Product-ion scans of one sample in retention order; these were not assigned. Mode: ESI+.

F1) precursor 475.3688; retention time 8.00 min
- tall: 311.295 312.302
- medium: 117.093 131.071 133.086 173.130 175.124 209.085 283.260 285.288
- short: 87.044 95.088 151.148 163.104 173.997 180.950 211.182 213.074 257.093 267.131 284.268 310.875 311.736 320.263 334.164 410.246 456.290

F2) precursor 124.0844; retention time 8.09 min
- tall: 124.088
- medium: 83.060

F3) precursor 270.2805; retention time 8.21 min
- tall: 270.282
- medium: 81.071 85.101 118.113 123.120
- short: 113.132 179.142 189.119 233.752

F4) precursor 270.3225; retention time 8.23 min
- tall: 81.071 85.101 111.113 254.217 268.215
- medium: 124.989 129.940 230.256

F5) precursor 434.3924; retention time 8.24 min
- tall: 98.985 311.293
- medium: 107.072 151.096 163.156 195.004 199.086 203.001 213.008 220.031 229.010 257.141 283.085 285.087 312.304 378.087 417.357
- short: 210.990 317.321

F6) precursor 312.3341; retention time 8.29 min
- tall: 83.088 111.116 128.101 155.835 191.102 201.050 268.293 281.717 309.963 310.321

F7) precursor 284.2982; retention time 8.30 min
- tall: 284.297
- medium: 89.063 121.105 165.167 171.140 201.181 215.200 221.132 242.290 282.294
- short: 85.101 236.876 241.861 267.157

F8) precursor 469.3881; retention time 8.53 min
- tall: 469.386
- medium: 466.531 467.337
- short: 89.062 97.067 126.139 139.132 156.140 162.908 177.111 274.246 281.323 330.824 331.214 348.336 383.980 384.742 385.850 388.233 405.854 423.753 435.355 450.476 453.317 463.747 466.489 467.392 467.531

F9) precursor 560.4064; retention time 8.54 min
- tall: 557.440 558.443
- medium: 117.091 173.154 175.132 311.296 558.398
- short: 79.052 108.088 115.111 133.097 159.135 166.166 176.135 177.140 185.149 233.178 283.202 310.336 312.294 323.262 339.326 350.262 403.326 423.408 458.250 539.375 556.609

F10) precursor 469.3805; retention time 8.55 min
- tall: 469.387
- medium: 466.536 467.337
- short: 125.097 140.070 177.111 183.064 187.030 208.018 239.116 256.741 266.162 311.286 324.019 339.808 346.350 388.856 402.956 421.350 467.535

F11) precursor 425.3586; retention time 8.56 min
- tall: 425.363
- medium: 203.126 208.788 311.293 340.825 377.315 379.307 405.355 410.353 423.317

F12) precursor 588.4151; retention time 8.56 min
- tall: 227.200 585.433 586.442
- medium: 89.065 95.087 175.137 199.170 200.168 228.202 255.233 301.157 345.353 346.349
- short: 81.071 82.075 160.109 199.130 222.145 256.241 287.152 327.283 351.699 381.282 440.352 515.195 526.436 527.391 533.336

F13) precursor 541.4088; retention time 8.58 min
- tall: 541.410
- medium: 87.043 109.109 131.071 133.089 183.171 200.135 203.132 233.176 240.886 247.123 271.274 283.274 284.286 286.992 293.212 301.287 371.081 539.421 539.512
- short: 177.117 256.145 282.259 311.299 372.255 538.260 538.581 539.330

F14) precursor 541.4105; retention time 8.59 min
- tall: 541.408
- medium: 87.045 199.134 283.283 300.310 538.541 539.530
- short: 115.077 131.076 137.033 189.169 203.130 227.197 235.063 251.147 264.274 282.282 301.065 301.280 319.147 356.079 373.769 417.371 421.024 439.342 453.303 533.144 539.426

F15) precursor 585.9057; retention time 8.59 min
- tall: 227.202
- medium: 83.087 89.061 149.131 183.178 228.203 345.351 465.400 585.898
- short: 121.105 123.119 124.080 125.098 179.113 193.904 199.164 200.168 217.141 227.923 228.247 261.277 283.283 286.195 347.361 393.195 486.307 525.422 583.382

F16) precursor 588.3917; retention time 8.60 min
- tall: 227.201 588.384
- medium: 183.180 228.203 255.233 345.349 465.405 585.432 585.912 586.429
- short: 85.036 87.045 89.058 115.110 153.128 155.104 156.149 171.137 199.139 199.170 219.794 256.231 279.222 367.285 377.225 525.401 558.018 586.048

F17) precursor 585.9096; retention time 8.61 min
- tall: 227.201
- medium: 121.102 123.119 132.043 133.088 227.002 228.205 255.228 333.189 421.320 557.409 582.402 585.911
- short: 87.043 89.059 117.087 124.121 170.988 175.130 183.179 199.168 227.148 257.238 345.337 389.357 463.424 511.343 567.452

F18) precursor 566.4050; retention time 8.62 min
- tall: 227.200
- medium: 89.062 117.092 133.080 177.107 183.176 199.137 199.166 203.166 228.204 256.236 310.309 311.297 564.404
- short: 81.903 87.040 161.132 173.153 211.204 227.146 229.211 309.281 309.325 328.330 371.234 385.241 555.895 563.344

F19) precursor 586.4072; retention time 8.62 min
- tall: 227.201
- medium: 87.045 151.150 177.115 228.200 233.182 255.235 345.345 558.019 583.419 586.414
- short: 93.072 121.099 129.075 171.133 183.174 199.165 233.227 271.224 283.256 284.106 309.278 315.247 333.193 343.335 354.212 557.401 584.472

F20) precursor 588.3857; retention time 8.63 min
- tall: 227.202 588.385
- medium: 87.044 117.093 171.140 175.131 199.168 228.201 255.233 256.234 283.259 345.358 406.378 525.405 585.402 585.904 586.408
- short: 85.102 99.084 114.982 138.140 163.148 177.117 227.163 233.176 288.990 331.171 585.971

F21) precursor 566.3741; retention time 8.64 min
- tall: 227.202 566.373
- medium: 99.080 133.082 175.133 183.171 199.176 228.204 229.210 255.234 281.301 282.283 283.270 309.277 310.312 563.384
- short: 112.121 117.091 177.121 184.176 271.232 309.190 311.304 327.335 334.203 469.157 563.341 564.500

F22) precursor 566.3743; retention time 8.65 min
- tall: 227.200 566.372
- medium: 89.061 199.169 228.205 255.230 311.288 563.335 563.896 564.395
- short: 81.069 85.095 87.045 131.070 175.135 183.012 199.129 203.136 281.291 282.275 283.280 309.275 310.318 311.321 327.331 447.373 485.309 564.342

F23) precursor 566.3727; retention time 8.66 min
- tall: 227.202 566.375
- medium: 199.171 228.203 310.314 564.398
- short: 83.085 85.102 101.098 109.108 121.100 161.128 162.065 199.131 257.234 282.276 299.255 299.306 309.330 311.219 323.207 327.202 463.703 538.318 563.390 563.889 564.260 564.357

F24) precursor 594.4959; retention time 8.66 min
- tall: 339.327
- medium: 117.090 121.108 133.087 157.122 175.133 185.153 197.131 227.205 240.987 271.193 283.190 309.331 310.303 311.301 312.305 327.334 340.330 341.335 347.286 417.370 471.416 577.464 584.377 592.412 594.492
- short: 161.077 578.450

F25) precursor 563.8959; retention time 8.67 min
- tall: 227.202
- medium: 89.053 95.089 117.093 183.186 199.132 228.207 243.983 255.229 282.281 284.280 299.247 301.194 301.696 307.211 310.314 312.308 507.263 515.323 548.339 560.391 560.764 561.323 561.398 562.333 563.890
- short: 87.046 391.131

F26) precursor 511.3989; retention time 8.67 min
- tall: 508.547 511.401
- medium: 227.201 256.267 509.385 509.543 509.586
- short: 123.117 125.077 235.219 254.248 255.234 261.165 278.221 283.180 283.260 311.292 327.201 331.337 340.365 434.473 467.761 469.244 501.612 508.656

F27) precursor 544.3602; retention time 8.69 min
- tall: 227.202 544.360
- medium: 79.055 86.107 87.044 90.068 95.087 108.088 117.098 157.080 171.142 175.098 183.173 228.203 230.208 261.179 263.049 265.150 292.228 311.295 322.121 360.286 370.983 525.458 541.414
- short: 151.150 221.103 244.170

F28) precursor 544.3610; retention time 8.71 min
- tall: 227.203 544.359
- medium: 89.058 117.096 131.057 133.089 171.139 183.178 187.074 199.170 283.259 284.269 301.694 541.888
- short: 117.077 137.059 147.148 157.129 200.176 203.128 233.181 255.237 303.221 339.329 344.293 429.281 518.284 542.776

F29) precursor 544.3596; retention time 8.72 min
- tall: 227.200 544.357
- medium: 101.061 109.099 131.087 149.137 157.116 171.105 172.138 255.234 264.269 275.106 279.187 283.264 342.234 385.302 415.339 434.775 485.238 528.500 541.423 542.405 542.565

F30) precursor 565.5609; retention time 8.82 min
- tall: 282.283 310.309 565.565
- medium: 117.090 124.090 125.134 132.102 137.131 204.017 246.242 281.291 283.286 299.309 300.311 309.335 311.313 327.342 328.337 401.206 562.355 563.334
- short: 233.164 349.188 385.242 389.240 448.246 500.246 532.371

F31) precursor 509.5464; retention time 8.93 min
- tall: 227.200 509.550
- medium: 83.087 133.092 228.206 229.238 255.227 256.264 257.210 270.318 284.299 381.332 390.291 396.407 436.103 436.174 463.058 465.392 506.560 507.321 507.432 507.510

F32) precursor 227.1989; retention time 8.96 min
- tall: 227.202
- medium: 81.070 167.150 183.177 202.975 213.872
- short: 126.971

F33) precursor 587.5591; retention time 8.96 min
- tall: 587.555
- medium: 99.081 105.027 115.074 133.075 137.081 157.875 160.111 175.134 211.921 255.237 263.162 283.260 349.205 371.969 375.057 405.364 449.342 474.227 498.343 508.241 529.155 549.480 557.274 584.404 585.339 585.466
- short: 584.540

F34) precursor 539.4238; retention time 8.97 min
- tall: 282.280
- medium: 81.069 117.087 149.104 203.126 225.036 283.278 299.058 299.298 382.342 397.375 439.849 501.129 536.607 537.252 537.410 537.546
- short: 123.083 194.983 268.291 299.894 300.315 327.203 339.788 355.055 357.079 465.397 537.500

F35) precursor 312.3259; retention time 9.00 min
- tall: 312.328
- medium: 84.073 310.308

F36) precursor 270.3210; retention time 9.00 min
- tall: 159.159 252.238

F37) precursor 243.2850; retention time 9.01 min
- tall: 85.102 243.287
- medium: 83.084

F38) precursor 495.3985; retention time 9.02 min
- tall: 98.985
- medium: 89.060 116.996 256.240 267.172 414.338 433.364 435.355 436.371 457.338 493.547
- short: 107.074 138.140 225.147 255.235 278.248 290.150 373.377 399.795 433.139 452.362 478.382 479.373 493.306 495.400

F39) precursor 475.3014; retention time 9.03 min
- tall: 98.985
- medium: 251.050 267.173 268.177 307.116 364.176 419.231 420.250 435.358 436.358 472.330 473.312
- short: 85.099 99.986 115.078 116.991 170.987 269.158 285.164 287.159 308.092 311.171 363.190 363.235 398.029 471.330 473.278 473.434

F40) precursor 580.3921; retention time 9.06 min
- tall: 227.207 580.391
- medium: 81.032 115.077 117.090 131.071 155.098 157.105 183.165 201.165 208.128 235.244 247.244 248.165 255.185 255.231 280.263 309.204 324.288 326.298 331.230 458.439 487.663 500.402 560.300 577.434 577.934 578.414

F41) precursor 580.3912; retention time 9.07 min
- tall: 255.231 580.388
- medium: 81.032 89.060 121.050 135.104 157.104 159.081 171.139 175.135 186.125 200.123 206.150 227.200 255.149 275.270 280.254 282.284 284.264 327.339 341.318 385.211 415.098 543.338 545.376 562.240 565.068 578.418

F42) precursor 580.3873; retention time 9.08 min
- tall: 227.201 580.390
- medium: 186.121 227.927 228.206 255.234 324.290
- short: 89.061 150.068 157.124 175.136 227.252 253.849 258.127 261.271 264.183 273.185 279.192 280.265 282.282 295.281 296.266 310.316 311.302 353.208 367.750 578.351 578.386

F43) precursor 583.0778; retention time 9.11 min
- tall: 580.392 580.892 581.395
- medium: 87.044 117.091 157.103 186.128 197.129 227.201 241.089 244.084 274.187 275.984 280.261 282.279 283.267 291.218 299.309 302.203 302.705 310.314 314.249 331.080 470.877 514.883 531.251 558.013 580.551

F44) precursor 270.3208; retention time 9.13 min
- tall: 270.318
- medium: 133.066 149.134
- short: 152.199 226.102 230.039 230.143

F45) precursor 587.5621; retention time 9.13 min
- tall: 93.071 115.080 138.095 141.090 151.124 175.133 186.124 204.162 242.046 309.937 311.297 333.309 336.323 363.059 419.113 471.398 531.246 532.260 565.454 584.549 585.392 585.438 585.914 586.045
- medium: 394.970 524.456

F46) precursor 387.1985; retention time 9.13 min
- tall: 387.198
- medium: 177.113 254.299 266.991 297.173 340.364 385.251 385.300 385.337
- short: 283.262

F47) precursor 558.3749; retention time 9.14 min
- tall: 124.088 558.376
- medium: 98.986 117.093 124.118 125.093 133.088 140.995 157.120 175.131 183.178 184.219 203.132 227.204 267.173 283.225 283.260 351.211 389.241 393.171 410.930 443.285 457.279 539.364 547.882 555.436 556.395 556.693

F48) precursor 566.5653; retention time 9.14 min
- tall: 282.280 310.311
- medium: 117.093 281.297 283.284 299.306 309.330 311.314 327.339 328.345 566.568
- short: 175.132 300.311 312.322

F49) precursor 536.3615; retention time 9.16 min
- tall: 87.045 282.280 536.360
- medium: 161.084 175.153 194.192 199.915 207.035 216.921 218.910 227.199 254.246 255.236 256.263 283.247 283.285 299.297 300.314 349.296 355.068 367.146 377.314 429.092 442.911 477.291 503.399 533.367 534.356

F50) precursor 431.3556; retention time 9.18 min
- tall: 98.985
- medium: 116.992 167.070 168.073 179.105 193.083 203.104 267.175 429.291 431.356
- short: 109.102 121.106 152.080 161.098 165.094 171.115 178.063 179.071 187.106 189.092 207.096 221.120 221.231 267.135 272.109 287.210 305.211 416.346

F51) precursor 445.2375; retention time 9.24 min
- tall: 443.332 445.239
- medium: 88.078 144.096 149.026 159.117 280.969 343.028 350.906 429.362
- short: 181.081 201.070 341.015 371.220

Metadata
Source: Homo sapiens
Instrument: maXis
Study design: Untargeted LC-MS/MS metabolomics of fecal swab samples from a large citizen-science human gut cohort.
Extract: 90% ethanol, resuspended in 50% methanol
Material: feces
Data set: AmericanGut3K dataset
